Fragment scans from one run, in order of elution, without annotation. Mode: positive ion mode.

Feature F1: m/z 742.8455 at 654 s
81.0302, int 14
87.0442, int 51
101.0950, int 13
200.1240, int 27
229.1423, int 11
316.1939, int 8
337.1098, int 10
363.2378, int 9
400.2755, int 8
574.9793, int 8
661.4523, int 10
725.4908, int 46
725.8345, int 38
726.1429, int 11
737.4986, int 11
739.0224, int 16
739.5035, int 18
740.5238, int 10
740.9709, int 10
741.1924, int 11
742.8436, int 100

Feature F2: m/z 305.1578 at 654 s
91.0620, int 5
113.0622, int 10
131.8614, int 3
135.0976, int 3
158.9636, int 4
184.9859, int 5
212.2326, int 7
237.0007, int 3
264.9848, int 4
303.1386, int 7
305.1568, int 100

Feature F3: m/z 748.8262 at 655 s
87.0437, int 11
175.1264, int 6
337.0700, int 8
337.0954, int 6
409.2472, int 6
471.2839, int 7
494.8250, int 12
533.0180, int 6
615.5842, int 22
616.5690, int 8
647.6288, int 6
663.7312, int 6
701.4692, int 7
706.5542, int 8
724.7967, int 12
725.4988, int 100
725.6656, int 8
725.8263, int 69
726.1627, int 64
726.4960, int 42
726.8323, int 11
734.3426, int 11
744.5018, int 27
744.8323, int 46
745.1665, int 81
745.5032, int 34
745.7317, int 6
745.8432, int 26

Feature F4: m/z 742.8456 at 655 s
81.0323, int 37
87.0441, int 100
117.0920, int 27
157.1305, int 16
226.9536, int 16
409.2707, int 17
456.6611, int 18
509.5475, int 16
576.9860, int 16
677.4817, int 18
680.7633, int 16
712.7803, int 21
725.4999, int 27
725.8333, int 64
738.9945, int 17
739.4788, int 15
739.7615, int 19
740.0031, int 16
741.1631, int 19
741.1971, int 27
742.8494, int 61

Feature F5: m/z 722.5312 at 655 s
87.0440, int 71
117.0904, int 76
175.1322, int 58
186.1243, int 43
215.1425, int 66
273.1868, int 44
305.8727, int 47
363.9143, int 62
380.2497, int 41
380.7513, int 49
389.2481, int 47
409.2701, int 48
438.2909, int 65
447.2964, int 100
467.3081, int 100
467.8115, int 60
496.3262, int 46
496.8339, int 62
505.3374, int 84
554.8784, int 58
621.4217, int 57
679.4550, int 54
685.4351, int 55
718.5098, int 62
720.4924, int 46

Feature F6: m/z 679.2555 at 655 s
205.0311, int 3
217.1086, int 3
226.9509, int 3
229.1389, int 3
243.0971, int 3
267.8389, int 3
272.1623, int 3
337.1066, int 77
338.1070, int 15
339.1102, int 6
365.1376, int 100
366.1411, int 26
367.1403, int 5
409.7740, int 3
467.8161, int 3
504.3466, int 3
551.3346, int 4
591.2909, int 3
608.7473, int 3
615.5037, int 3
615.5540, int 4
631.4036, int 5
632.4083, int 7
647.9501, int 3
663.4495, int 3
675.9387, int 4
676.4412, int 4
677.4067, int 46

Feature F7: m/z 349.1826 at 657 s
255.0540, int 5
268.1926, int 8
281.0015, int 6
283.0558, int 9
302.8713, int 5
307.0493, int 8
347.1333, int 6
347.1641, int 8
349.1853, int 100

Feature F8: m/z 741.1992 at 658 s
87.0436, int 100
175.1422, int 19
200.1283, int 26
229.1414, int 43
233.1740, int 32
258.1591, int 26
286.8552, int 35
295.8540, int 24
317.2135, int 26
325.9000, int 20
334.8861, int 26
371.1714, int 21
524.0133, int 19
575.0050, int 22
707.4548, int 20
725.5169, int 21
729.1693, int 25
735.4717, int 23
737.5109, int 24
738.5069, int 55
738.7529, int 27
739.2578, int 22
739.4679, int 30
739.5164, int 47
741.2041, int 31

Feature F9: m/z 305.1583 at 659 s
80.9465, int 3
91.0558, int 4
121.0294, int 2
212.2382, int 9
247.0775, int 3
259.0211, int 3
303.1334, int 4
303.2621, int 2
305.1573, int 100

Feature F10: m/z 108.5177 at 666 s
77.9970, int 6
86.0076, int 13
87.0033, int 50
88.0089, int 9
90.9035, int 5
90.9483, int 20
95.0123, int 14
96.0099, int 100
96.0753, int 5
97.0126, int 16
98.0177, int 6
99.9460, int 10
104.9924, int 6
105.0138, int 9

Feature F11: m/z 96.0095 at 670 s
77.9991, int 8
86.0079, int 7
86.0397, int 5
87.0055, int 23
90.9497, int 11
96.0087, int 100

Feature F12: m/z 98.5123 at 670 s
74.9528, int 2
80.9743, int 4
86.0067, int 5
86.9611, int 4
87.0038, int 73
87.0348, int 3
87.9019, int 4
88.0056, int 8
88.9543, int 5
89.9645, int 3
90.9482, int 14
94.0182, int 3
95.9851, int 3
96.0103, int 100
97.0100, int 12

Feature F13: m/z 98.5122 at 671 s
77.9980, int 6
87.0038, int 94
88.0058, int 6
90.9483, int 3
95.0128, int 8
96.0097, int 100
97.0104, int 12

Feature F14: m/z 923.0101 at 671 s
167.9403, int 4
229.9269, int 7
232.9268, int 4
247.9335, int 9
249.9056, int 4
250.9131, int 12
256.9676, int 5
299.9294, int 5
319.9277, int 4
320.9127, int 4
321.9339, int 8
341.9374, int 6
431.9442, int 5
433.9497, int 7
453.9525, int 11
454.9361, int 4
545.9598, int 9
563.9663, int 4
565.9622, int 12
566.9504, int 8
635.9960, int 3
657.9721, int 4
677.9736, int 40
678.9756, int 8
789.9901, int 49
790.9853, int 8
808.0152, int 3
923.0137, int 100

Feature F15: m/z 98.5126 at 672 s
79.0175, int 3
86.0044, int 3
86.9642, int 4
87.0042, int 100
87.0330, int 5
88.0046, int 6
88.9513, int 2
89.9615, int 4
90.9472, int 15
91.9748, int 2
93.0613, int 4
96.0089, int 78
97.0088, int 33

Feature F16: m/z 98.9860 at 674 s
74.9513, int 2
77.9975, int 3
80.9715, int 6
84.9441, int 2
86.9486, int 3
86.9839, int 3
87.0045, int 46
88.0056, int 2
90.0120, int 3
90.9461, int 5
96.0094, int 23
97.0096, int 10
98.9840, int 100

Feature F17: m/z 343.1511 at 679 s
98.9858, int 4
105.0346, int 25
118.9177, int 8
133.9684, int 4
154.9430, int 4
163.0464, int 7
163.0764, int 100
164.0774, int 15
276.8742, int 5
277.8602, int 7
278.8540, int 5
287.8300, int 5
288.8856, int 4
289.8738, int 5
290.8871, int 4
293.8602, int 4
295.8505, int 4
296.8787, int 7
299.3730, int 8
300.3574, int 4
300.8903, int 5
303.0609, int 5
304.3651, int 5
314.8431, int 5
316.3945, int 4
318.9023, int 6
320.9015, int 6
330.3749, int 4

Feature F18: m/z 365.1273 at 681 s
163.0146, int 41
172.9554, int 50
197.8561, int 43
212.8522, int 41
243.0990, int 43
248.8388, int 69
268.8807, int 44
285.8829, int 70
289.8827, int 61
290.8761, int 46
294.3380, int 44
295.8795, int 100
300.8806, int 52
304.7980, int 44
305.8714, int 41
306.8364, int 43
318.9037, int 93
319.1607, int 50
321.9027, int 54
327.8705, int 85
328.8416, int 65
331.9285, int 46
332.9085, int 48
337.3602, int 78
339.3459, int 69
340.8169, int 48
341.8159, int 43
357.3636, int 43

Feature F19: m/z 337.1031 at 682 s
98.9837, int 5
214.9749, int 1
232.8714, int 2
235.8523, int 1
248.9039, int 1
250.8800, int 7
258.9354, int 2
268.8955, int 3
273.0814, int 1
285.8870, int 2
290.8565, int 1
294.8304, int 2
295.8894, int 2
299.8720, int 1
303.2384, int 1
308.3531, int 1
312.7616, int 1
312.8356, int 3
314.8699, int 2
315.3748, int 1
317.8987, int 1
318.8715, int 3
322.8304, int 2
330.8449, int 18
332.8479, int 2
333.8662, int 1
334.9298, int 1
337.1043, int 100

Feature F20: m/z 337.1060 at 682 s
98.9819, int 4
116.9923, int 2
193.9219, int 1
195.1191, int 1
201.9764, int 1
232.8272, int 1
232.8740, int 1
234.9040, int 1
237.8611, int 1
239.8956, int 1
250.8788, int 1
271.8629, int 1
276.8820, int 1
287.8904, int 2
294.8258, int 1
298.0075, int 1
307.8673, int 1
308.3597, int 1
309.8872, int 1
312.8303, int 3
314.8461, int 1
314.9984, int 1
330.8459, int 15
332.8876, int 2
334.8540, int 1
335.2943, int 1
335.3583, int 1
337.1048, int 100

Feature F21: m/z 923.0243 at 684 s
229.9229, int 10
245.9369, int 14
247.9337, int 22
250.9099, int 19
299.9257, int 9
319.9315, int 18
321.9294, int 25
339.9444, int 9
341.9370, int 8
342.9196, int 7
359.9409, int 6
433.9412, int 11
453.9468, int 12
523.9564, int 6
543.9778, int 6
545.9543, int 7
546.9717, int 6
563.9692, int 13
565.9665, int 39
655.9771, int 8
657.9746, int 11
675.9738, int 7
677.9754, int 81
678.9758, int 15
769.9794, int 7
789.9918, int 100
790.9980, int 23
808.0065, int 6

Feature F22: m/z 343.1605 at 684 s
105.0328, int 15
163.0484, int 6
163.0750, int 100
164.0767, int 12
185.1609, int 3
196.9444, int 3
223.0803, int 3
238.9195, int 3
270.8695, int 4
287.8627, int 4
298.8813, int 4
299.3714, int 3
301.8857, int 4
304.1208, int 3
306.3463, int 3
310.9054, int 4
314.3459, int 6
318.8460, int 3
319.8704, int 3
320.8484, int 3
320.8825, int 3
321.8405, int 4
323.3783, int 3
327.1993, int 3
333.0800, int 4
336.9120, int 5
338.3523, int 5
343.1620, int 3

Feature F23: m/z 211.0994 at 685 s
93.0705, int 7
101.1200, int 9
105.0327, int 43
149.0591, int 100
150.9882, int 12
153.9815, int 9
165.0285, int 7
170.9139, int 28
180.9020, int 5
188.9275, int 29
193.9286, int 18
197.0048, int 5
208.8635, int 5

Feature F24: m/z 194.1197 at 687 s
97.0097, int 7
110.9782, int 7
133.0682, int 8
151.9540, int 11
154.9723, int 7
169.9821, int 10
170.8946, int 8
170.9718, int 15
180.9048, int 9
184.9411, int 8
185.9335, int 8
186.9400, int 7
187.9425, int 9
188.9262, int 100
194.1197, int 25

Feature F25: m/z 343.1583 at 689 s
77.0380, int 4
98.9821, int 4
105.0329, int 38
106.0214, int 3
162.0004, int 5
163.0757, int 100
164.0784, int 19
169.0004, int 3
218.8555, int 2
224.9790, int 2
230.8458, int 3
234.0817, int 3
236.8784, int 3
246.9592, int 3
258.9454, int 3
261.8686, int 3
266.9664, int 4
280.8678, int 3
282.3455, int 4
300.8854, int 3
303.3625, int 3
319.1546, int 3
326.3389, int 3
329.3499, int 3
330.8560, int 4
336.8482, int 4
341.2666, int 3
341.3370, int 3

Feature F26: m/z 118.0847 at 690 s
76.9328, int 12
106.0202, int 9
115.0247, int 8
118.0865, int 100

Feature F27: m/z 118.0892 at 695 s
94.9449, int 18
118.0863, int 100

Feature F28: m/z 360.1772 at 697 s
105.0338, int 16
106.0438, int 5
149.0596, int 6
163.0445, int 8
163.0749, int 100
164.0783, int 15
248.8961, int 5
267.8850, int 4
278.8539, int 4
282.8891, int 7
285.8893, int 6
288.8851, int 5
289.1375, int 4
303.2244, int 4
305.9472, int 5
308.9232, int 4
314.8723, int 13
316.8322, int 4
318.8436, int 4
325.3915, int 6
326.8106, int 4
331.3468, int 5
331.8553, int 5
332.9851, int 7
335.8426, int 7
338.8472, int 5
343.2265, int 5
355.8534, int 4

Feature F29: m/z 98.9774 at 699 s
79.9971, int 43
80.9700, int 44
87.0071, int 100
88.0037, int 46
90.9497, int 28
96.0080, int 94

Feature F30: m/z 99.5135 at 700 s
80.9721, int 23
86.9883, int 40
87.0033, int 76
90.9460, int 20
96.0102, int 100

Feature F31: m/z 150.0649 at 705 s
77.0398, int 11
105.0115, int 7
105.0333, int 100
105.9610, int 10
106.0373, int 8
107.8904, int 6
119.0009, int 9
126.9745, int 9
132.0057, int 6
141.0063, int 11
150.0658, int 63

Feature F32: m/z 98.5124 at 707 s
74.9516, int 29
78.9983, int 42
87.0037, int 64
96.0109, int 100

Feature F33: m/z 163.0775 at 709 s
97.9702, int 3
103.0548, int 4
104.9989, int 3
105.0332, int 43
122.0945, int 4
139.9833, int 10
140.0042, int 3
140.0381, int 3
143.9913, int 3
144.9782, int 4
153.9550, int 4
163.0750, int 100

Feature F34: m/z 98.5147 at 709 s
86.0070, int 11
87.0031, int 72
92.9499, int 8
96.0093, int 100

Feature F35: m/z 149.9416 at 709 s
77.0368, int 10
82.0134, int 9
95.0561, int 15
97.9883, int 8
105.0337, int 100
109.0214, int 12
120.0964, int 12
122.1634, int 8
126.9751, int 6
128.0245, int 21

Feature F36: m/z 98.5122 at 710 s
87.0024, int 82
96.0108, int 100

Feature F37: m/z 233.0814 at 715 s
81.0720, int 3
133.0986, int 3
154.9393, int 6
164.9495, int 6
170.9140, int 4
179.0027, int 9
186.0213, int 3
188.8760, int 4
191.9333, int 4
192.9791, int 4
193.9287, int 3
194.9204, int 5
197.0098, int 3
209.0633, int 13
209.9509, int 9
210.9371, int 5
211.9422, int 5
212.9630, int 3
212.9845, int 5
214.9866, int 4
215.0138, int 8
233.0777, int 100

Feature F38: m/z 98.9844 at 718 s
80.9653, int 2
87.0042, int 10
88.0233, int 3
96.0094, int 15
98.9842, int 100

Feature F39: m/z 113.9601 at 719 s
90.9255, int 6
90.9487, int 100
95.0277, int 4
100.9436, int 10
108.9576, int 17
111.9626, int 4

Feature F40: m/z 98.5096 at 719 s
82.9965, int 23
87.0040, int 100
96.0104, int 47
97.0091, int 31

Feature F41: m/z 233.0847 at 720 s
105.0331, int 100
160.9943, int 53
163.0747, int 49
170.9195, int 57
175.9209, int 43
188.9133, int 34
193.9290, int 62
204.9182, int 47
209.0540, int 55
210.9411, int 49
211.9476, int 45
215.0156, int 36
216.0326, int 53
227.9585, int 66

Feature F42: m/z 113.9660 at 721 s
74.9395, int 6
75.9383, int 3
90.9472, int 100
91.9501, int 4
100.9427, int 4
100.9618, int 3
108.9614, int 19
113.9629, int 49

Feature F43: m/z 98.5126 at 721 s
96.0085, int 100

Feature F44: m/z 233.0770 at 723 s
84.9573, int 14
105.0324, int 100
106.0374, int 17
131.9701, int 21
169.9158, int 17
179.0097, int 41
186.9240, int 13
188.9219, int 21
193.9267, int 19
197.0196, int 17
197.1099, int 13
207.0707, int 14
209.0675, int 21
209.9382, int 11
211.9417, int 24
215.0186, int 17
226.8719, int 18
227.9627, int 21
231.1242, int 11

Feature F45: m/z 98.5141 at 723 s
86.0075, int 10
87.0044, int 63
90.9481, int 9
96.0087, int 100
96.0873, int 6

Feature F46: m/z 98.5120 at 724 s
74.9374, int 11
86.0080, int 24
87.0045, int 100
90.9503, int 8
96.0097, int 90

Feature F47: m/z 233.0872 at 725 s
105.0295, int 100
174.1489, int 21
186.9329, int 11
197.0156, int 24
204.0169, int 13
209.0630, int 46
209.9407, int 13
211.9417, int 44
229.9557, int 19

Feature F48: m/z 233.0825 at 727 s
105.0356, int 11
113.9612, int 3
136.9339, int 6
154.9842, int 4
169.0542, int 4
181.0946, int 3
186.9178, int 3
188.9097, int 3
188.9261, int 3
190.9611, int 4
191.0155, int 3
203.8014, int 4
207.0615, int 3
209.0659, int 10
209.9302, int 3
211.9227, int 3
211.9403, int 11
215.0307, int 3
218.0711, int 5
227.9644, int 3
229.9514, int 2
233.0797, int 100

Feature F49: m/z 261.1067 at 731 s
131.0814, int 64
164.0838, int 72
171.9357, int 53
176.9873, int 47
190.9752, int 97
197.0127, int 67
216.9794, int 53
219.9359, int 44
225.1483, int 100
238.9267, int 53
240.9621, int 61
251.0777, int 61
256.9542, int 61
259.0947, int 50

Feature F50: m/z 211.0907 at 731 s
77.0383, int 9
105.0323, int 34
106.0369, int 19
115.9498, int 8
116.0127, int 9
117.9528, int 9
122.9479, int 8
133.0876, int 9
135.1142, int 12
144.0029, int 7
144.9934, int 5
149.0607, int 100
149.0857, int 9
168.9278, int 6
170.9108, int 10
174.1360, int 6
179.0048, int 7
181.9540, int 15
182.2163, int 6
188.9268, int 15
192.0986, int 8
193.9223, int 5
201.0078, int 6
202.0183, int 5
204.9682, int 6

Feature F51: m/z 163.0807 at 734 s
105.0336, int 100
106.0365, int 24
117.9587, int 15
122.9604, int 20
139.9784, int 17
145.0661, int 13

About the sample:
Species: Homo sapiens
Instrument: maXis
Material: feces
Project: Danone fermentation study
Keywords: fecal, fermentation, fermented foods
